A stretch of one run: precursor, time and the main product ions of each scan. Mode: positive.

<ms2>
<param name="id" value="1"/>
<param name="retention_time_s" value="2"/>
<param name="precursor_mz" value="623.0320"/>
<Mz>125.9899 269.9381 289.9422 291.9331 329.9530 331.9539 333.9451 351.9588 353.9550 373.9613 393.9698 413.9748 415.9717 455.9886 457.9846 475.9930 477.9878 478.9794 540.0067 541.0084 558.0179 623.0302</Mz>
<rel_int>5.4 5.4 8.4 4.3 5.1 13.8 5.0 11.7 4.8 4.2 24.8 16.5 17.5 19.1 6.5 23.1 38.7 5.1 100.0 15.0 34.5 96.6</rel_int>
</ms2>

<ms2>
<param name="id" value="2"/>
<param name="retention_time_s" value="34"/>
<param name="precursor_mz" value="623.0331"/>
<Mz>204.9737 269.9344 287.9443 289.9447 291.9364 311.9430 329.9587 331.9534 333.9464 351.9626 393.9695 413.9751 415.9726 455.9870 457.9869 475.9943 477.9911 540.0053 541.0082 558.0177 559.0229 623.0306</Mz>
<rel_int>4.3 5.2 4.8 8.1 4.5 6.3 5.5 12.8 5.2 11.2 27.1 17.8 12.2 22.4 5.7 20.6 41.7 100.0 13.6 37.3 5.7 87.1</rel_int>
</ms2>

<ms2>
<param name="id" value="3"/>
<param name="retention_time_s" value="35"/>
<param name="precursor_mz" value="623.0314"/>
<Mz>125.9898 204.9727 269.9363 287.9464 289.9428 290.9281 291.9394 329.9582 331.9560 351.9607 373.9655 393.9688 413.9766 415.9706 455.9907 457.9859 475.9961 477.9885 540.0064 541.0097 558.0184 623.0338</Mz>
<rel_int>4.4 4.2 5.1 6.5 8.1 6.2 5.7 5.2 16.7 11.2 4.1 28.6 17.1 16.7 24.6 7.3 28.7 40.8 100.0 13.4 34.0 91.6</rel_int>
</ms2>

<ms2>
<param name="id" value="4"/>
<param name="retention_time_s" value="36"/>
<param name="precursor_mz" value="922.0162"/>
<Mz>246.0777 253.0095 301.1357 453.9670 565.9368 677.9769 789.9952 791.0047 922.0152</Mz>
<rel_int>2.9 4.3 4.2 3.0 3.1 3.6 4.7 3.7 100.0</rel_int>
</ms2>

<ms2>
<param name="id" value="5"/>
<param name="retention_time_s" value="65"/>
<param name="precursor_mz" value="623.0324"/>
<Mz>287.9490 289.9411 290.9259 331.9510 333.9527 351.9602 353.9483 373.9634 393.9688 395.9680 413.9769 415.9720 455.9893 457.9830 475.9940 477.9871 478.9761 540.0056 541.0063 558.0187 559.0189 623.0329</Mz>
<rel_int>4.2 6.2 5.2 13.2 4.3 9.0 4.7 4.1 24.2 5.4 15.0 17.0 21.3 6.0 21.5 38.7 5.2 97.7 12.7 35.5 4.3 100.0</rel_int>
</ms2>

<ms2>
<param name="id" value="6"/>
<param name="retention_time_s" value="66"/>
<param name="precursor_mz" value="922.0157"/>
<Mz>339.1200 526.9128 922.0127</Mz>
<rel_int>2.8 2.4 100.0</rel_int>
</ms2>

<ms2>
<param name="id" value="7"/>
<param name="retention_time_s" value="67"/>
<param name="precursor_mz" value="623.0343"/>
<Mz>125.9886 287.9480 289.9421 309.9519 311.9476 329.9553 331.9534 349.9685 351.9600 373.9637 393.9698 413.9773 415.9728 455.9878 457.9818 475.9934 477.9890 478.9883 540.0061 541.0115 558.0168 623.0310</Mz>
<rel_int>7.0 5.3 6.2 4.2 4.2 5.3 10.7 4.1 8.5 4.7 22.4 15.2 13.6 22.6 8.2 22.2 39.7 4.3 100.0 11.4 34.9 94.1</rel_int>
</ms2>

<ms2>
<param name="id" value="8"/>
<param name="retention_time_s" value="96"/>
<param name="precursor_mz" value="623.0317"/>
<Mz>125.9911 269.9381 287.9489 289.9430 291.9396 331.9525 333.9468 351.9609 353.9511 373.9654 393.9692 413.9763 415.9722 455.9874 457.9867 475.9923 477.9889 478.9833 540.0059 541.0103 558.0181 623.0330</Mz>
<rel_int>6.6 6.1 5.2 7.0 4.9 12.3 4.8 11.4 4.9 4.5 25.9 15.4 15.5 18.5 6.0 23.3 44.1 5.6 92.3 11.6 35.7 100.0</rel_int>
</ms2>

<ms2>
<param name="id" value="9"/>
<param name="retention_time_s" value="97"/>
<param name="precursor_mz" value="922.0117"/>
<Mz>339.1411 622.0119 677.9933 789.9530 922.0140</Mz>
<rel_int>3.1 3.6 5.5 3.6 100.0</rel_int>
</ms2>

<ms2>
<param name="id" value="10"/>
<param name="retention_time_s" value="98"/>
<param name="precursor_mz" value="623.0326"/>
<Mz>168.0012 269.9358 287.9488 289.9428 292.9220 331.9512 333.9482 351.9575 353.9589 373.9677 393.9689 395.9633 413.9778 415.9711 455.9873 457.9845 475.9919 477.9889 540.0048 541.0023 558.0189 623.0327</Mz>
<rel_int>4.1 4.7 4.4 10.5 4.3 11.4 4.4 10.4 5.5 4.7 24.1 3.6 19.3 17.7 20.3 8.6 27.0 39.0 100.0 9.9 34.9 92.7</rel_int>
</ms2>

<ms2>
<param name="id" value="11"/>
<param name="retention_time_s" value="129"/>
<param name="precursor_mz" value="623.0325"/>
<Mz>125.9915 269.9393 287.9474 289.9437 290.9285 291.9418 311.9468 331.9522 351.9560 353.9553 393.9716 413.9704 415.9718 455.9862 457.9817 475.9912 477.9887 478.9822 540.0063 541.0090 558.0151 623.0316</Mz>
<rel_int>6.1 5.1 5.7 7.4 5.6 5.2 5.6 11.2 10.6 6.2 23.1 12.3 14.0 19.1 6.4 27.4 41.7 6.5 100.0 8.3 32.4 91.2</rel_int>
</ms2>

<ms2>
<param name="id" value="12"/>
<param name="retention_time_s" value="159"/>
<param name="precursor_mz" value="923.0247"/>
<Mz>279.1002 301.0707 302.0256 302.0703 303.0671 304.0378 304.0653 319.0782 440.9489 644.0249 923.0239</Mz>
<rel_int>5.3 100.0 2.0 16.8 9.9 2.0 2.7 2.4 1.9 2.6 22.4</rel_int>
</ms2>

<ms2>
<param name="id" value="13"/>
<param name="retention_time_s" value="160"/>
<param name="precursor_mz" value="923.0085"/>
<Mz>146.0570 226.0099 232.0976 300.9587 301.0738 302.0762 303.0532 303.0733 319.0696 323.0486 475.1625 718.9527 789.9742</Mz>
<rel_int>2.5 4.1 2.3 2.3 100.0 17.2 3.8 5.4 2.4 2.2 3.3 2.8 5.0</rel_int>
</ms2>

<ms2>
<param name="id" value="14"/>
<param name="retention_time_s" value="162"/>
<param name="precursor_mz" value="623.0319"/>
<Mz>269.9386 287.9470 289.9417 290.9269 291.9359 311.9461 331.9538 351.9594 353.9545 393.9708 395.9672 413.9764 415.9691 455.9879 457.9777 475.9916 477.9903 478.9847 540.0058 541.0064 558.0190 623.0320</Mz>
<rel_int>5.2 5.2 8.4 6.7 5.4 5.8 12.3 12.1 7.1 30.8 6.1 16.4 16.7 25.6 8.6 26.6 47.2 6.1 99.8 14.0 34.8 100.0</rel_int>
</ms2>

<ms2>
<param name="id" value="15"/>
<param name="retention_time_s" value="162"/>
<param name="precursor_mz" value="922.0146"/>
<Mz>146.0598 237.9644 301.0718 302.0759 302.1084 303.0647 643.9717 644.0226 677.9561 738.8896 789.8831 789.9998 922.0153</Mz>
<rel_int>3.0 2.7 76.5 12.6 2.8 5.8 2.9 3.2 3.8 2.5 2.6 4.5 100.0</rel_int>
</ms2>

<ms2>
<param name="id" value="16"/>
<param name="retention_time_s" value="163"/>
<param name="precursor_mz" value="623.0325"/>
<Mz>125.9895 269.9371 287.9470 289.9401 290.9257 331.9531 351.9567 353.9536 373.9652 393.9690 395.9629 413.9768 415.9710 455.9871 457.9844 475.9937 477.9891 540.0064 541.0103 558.0184 559.0284 623.0305</Mz>
<rel_int>5.0 5.1 5.5 7.2 5.2 14.3 8.3 5.4 6.2 21.4 4.6 15.1 13.5 18.8 8.8 24.3 39.3 100.0 14.4 38.5 4.9 97.5</rel_int>
</ms2>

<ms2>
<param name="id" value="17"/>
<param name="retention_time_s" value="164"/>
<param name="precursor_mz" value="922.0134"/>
<Mz>226.0356 301.0244 301.0735 302.0736 507.1366 575.0583 622.0387 677.9632 721.9185 790.0078 808.0861 922.0131</Mz>
<rel_int>2.7 5.7 23.1 4.1 3.0 2.5 2.4 2.7 3.1 4.2 2.5 100.0</rel_int>
</ms2>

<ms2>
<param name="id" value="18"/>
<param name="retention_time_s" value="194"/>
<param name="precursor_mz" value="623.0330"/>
<Mz>269.9333 287.9476 289.9417 291.9376 331.9537 333.9454 351.9586 352.9406 353.9529 393.9717 395.9636 413.9759 415.9727 455.9863 457.9852 475.9940 477.9888 478.9817 540.0046 541.0065 558.0179 623.0311</Mz>
<rel_int>4.4 5.6 8.5 4.5 10.9 4.7 10.0 4.5 6.3 22.1 5.2 18.2 15.0 23.5 6.4 23.9 39.2 4.9 100.0 12.1 33.7 93.2</rel_int>
</ms2>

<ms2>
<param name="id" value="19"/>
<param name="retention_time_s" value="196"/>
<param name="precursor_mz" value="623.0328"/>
<Mz>269.9373 287.9469 289.9420 311.9496 329.9615 331.9520 351.9585 393.9700 395.9631 411.9825 413.9770 415.9704 455.9893 457.9718 475.9939 477.9879 478.9821 540.0073 541.0096 558.0172 559.0235 623.0326</Mz>
<rel_int>4.7 4.6 6.2 4.7 4.6 14.3 9.1 22.3 5.8 4.2 16.3 13.4 21.5 6.3 23.6 40.0 5.0 100.0 13.2 36.0 5.0 91.6</rel_int>
</ms2>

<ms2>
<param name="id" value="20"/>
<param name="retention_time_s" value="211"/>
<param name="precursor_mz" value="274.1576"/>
<Mz>104.1037 123.0639 124.9746 125.0010 136.0573 157.0572 163.0700 172.9356 173.0282 178.1087 179.1171 184.0706 185.0806 220.1431 220.1721 229.9872 262.2192 263.2159</Mz>
<rel_int>36.3 9.8 7.4 19.9 9.6 9.4 8.9 8.5 7.4 7.6 9.8 100.0 19.2 13.4 19.4 11.5 13.7 12.2</rel_int>
</ms2>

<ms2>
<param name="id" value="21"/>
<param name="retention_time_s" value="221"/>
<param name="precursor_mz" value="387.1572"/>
<Mz>104.1045 182.0808 226.0831 229.0969 241.0954 253.0968 257.0912 258.0943 259.0966 265.0991 268.0871 281.0814 283.1041 284.0836 285.0903 299.0983 327.0861 328.0858 345.0567 345.1081 346.1119 347.1153</Mz>
<rel_int>5.5 7.9 8.6 16.7 6.9 9.9 100.0 16.5 6.4 6.1 5.7 9.2 28.1 7.4 21.9 6.5 41.0 9.0 7.4 22.1 6.9 7.8</rel_int>
</ms2>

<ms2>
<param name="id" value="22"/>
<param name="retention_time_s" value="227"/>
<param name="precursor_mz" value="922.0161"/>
<Mz>104.1118 223.1237 426.2217 441.1636 450.2518 515.1073 541.3243 555.2133 567.2473 765.8170 789.9940 856.3809 922.0115</Mz>
<rel_int>4.1 4.6 4.5 3.7 3.8 4.3 3.8 4.5 3.7 3.9 3.9 5.1 100.0</rel_int>
</ms2>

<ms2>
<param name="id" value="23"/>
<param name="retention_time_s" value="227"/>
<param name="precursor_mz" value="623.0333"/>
<Mz>287.9465 289.9429 291.9428 331.9525 333.9491 351.9633 353.9519 393.9697 395.9649 413.9746 415.9745 416.9608 455.9860 457.9794 475.9959 477.9899 478.9894 540.0065 541.0115 558.0156 559.0197 623.0290</Mz>
<rel_int>5.1 8.2 6.9 14.1 5.1 10.7 5.7 24.5 6.4 14.5 18.0 5.0 18.4 6.3 21.0 43.8 5.9 100.0 13.4 33.9 5.0 86.2</rel_int>
</ms2>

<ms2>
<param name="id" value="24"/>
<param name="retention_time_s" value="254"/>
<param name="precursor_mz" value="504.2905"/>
<Mz>98.0252 104.1061 161.1207 171.1259 184.0709 199.1360 213.1280 220.0912 267.9642 268.1304 285.0947 313.2182 338.1969 401.2578 414.2434 442.2443 447.2431 468.2432 486.2459 486.2800 502.2667 504.2887</Mz>
<rel_int>2.7 2.8 2.4 2.8 5.2 2.9 2.6 2.8 2.8 2.7 2.5 3.2 2.5 2.6 3.1 3.3 3.0 2.4 6.5 8.2 4.1 100.0</rel_int>
</ms2>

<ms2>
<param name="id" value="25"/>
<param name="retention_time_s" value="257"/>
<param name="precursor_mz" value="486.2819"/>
<Mz>107.0816 121.0992 133.0986 136.1216 147.1134 149.1274 159.1158 160.1217 163.1530 187.1524 189.1644 197.1259 201.1666 231.1797 241.0983 250.1659 348.2438 349.1953 411.1982 411.2570 468.2691 486.2798</Mz>
<rel_int>4.1 3.6 3.7 3.3 3.1 5.6 6.1 3.7 4.1 4.3 5.7 3.4 5.2 3.1 4.8 3.2 3.2 3.4 4.4 6.4 4.0 100.0</rel_int>
</ms2>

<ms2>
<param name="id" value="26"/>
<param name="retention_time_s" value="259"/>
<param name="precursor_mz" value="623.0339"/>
<Mz>269.9359 287.9478 289.9417 290.9251 291.9358 329.9572 331.9535 333.9482 351.9573 353.9553 393.9681 395.9673 413.9755 415.9718 455.9868 457.9878 475.9926 477.9889 540.0074 541.0076 558.0176 623.0328</Mz>
<rel_int>4.0 4.2 7.1 4.2 4.2 4.1 12.2 3.6 9.1 5.8 21.5 4.7 13.7 13.4 18.9 6.2 21.0 43.5 98.7 10.9 33.7 100.0</rel_int>
</ms2>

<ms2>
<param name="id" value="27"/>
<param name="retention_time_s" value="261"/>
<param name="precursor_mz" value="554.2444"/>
<Mz>104.1068 183.0405 184.0713 185.0746 199.9887 241.9979 299.2245 341.2378 359.2540 381.2494 500.2065 518.2119 534.3174 536.1696 536.2392 537.1945 537.2454 538.2695 551.4056 552.3400 552.4005 554.2442</Mz>
<rel_int>8.3 3.3 49.0 2.8 4.4 3.1 2.6 5.2 3.4 2.8 3.0 4.4 5.0 2.5 15.7 2.8 5.8 3.2 4.4 3.1 4.4 100.0</rel_int>
</ms2>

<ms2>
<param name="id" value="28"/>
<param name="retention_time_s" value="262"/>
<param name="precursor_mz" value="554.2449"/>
<Mz>104.1033 126.0214 183.0427 184.0715 185.0365 185.0806 199.9899 253.1613 255.1812 342.2432 353.2249 354.2524 371.2499 380.2751 428.2815 518.2169 534.3138 536.2349 537.2388 538.2324 552.3114 554.2450</Mz>
<rel_int>7.7 11.6 32.6 81.5 3.3 5.3 7.0 3.7 3.2 3.2 6.6 3.6 3.8 3.9 5.5 3.5 5.4 15.8 4.4 3.0 3.3 100.0</rel_int>
</ms2>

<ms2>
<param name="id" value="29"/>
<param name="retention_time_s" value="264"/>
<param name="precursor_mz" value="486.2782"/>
<Mz>137.0867 159.1077 160.1176 171.1050 173.1273 177.1295 185.1328 205.1557 213.1622 230.1640 232.1494 269.1845 288.2325 327.2687 337.2525 411.2424 412.2845 413.2706 414.2607 468.2758 469.2973 486.2842</Mz>
<rel_int>10.9 6.7 7.0 10.0 9.3 12.7 7.3 8.3 7.7 7.7 6.6 10.1 8.3 7.4 9.8 11.5 7.0 9.4 9.6 17.1 9.0 100.0</rel_int>
</ms2>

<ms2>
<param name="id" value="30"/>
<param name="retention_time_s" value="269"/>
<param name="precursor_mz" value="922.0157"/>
<Mz>104.0984 395.2406 460.2639 486.2497 488.2867 489.3073 503.2400 508.2550 538.2231 593.2693 617.1459 712.3377 765.7216 789.9979 891.1787 922.0190</Mz>
<rel_int>4.6 4.0 6.1 4.5 19.7 5.3 4.0 4.3 4.4 4.5 4.0 4.4 5.1 6.1 4.4 100.0</rel_int>
</ms2>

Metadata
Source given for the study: animalia
Instrument: maXis
Preparation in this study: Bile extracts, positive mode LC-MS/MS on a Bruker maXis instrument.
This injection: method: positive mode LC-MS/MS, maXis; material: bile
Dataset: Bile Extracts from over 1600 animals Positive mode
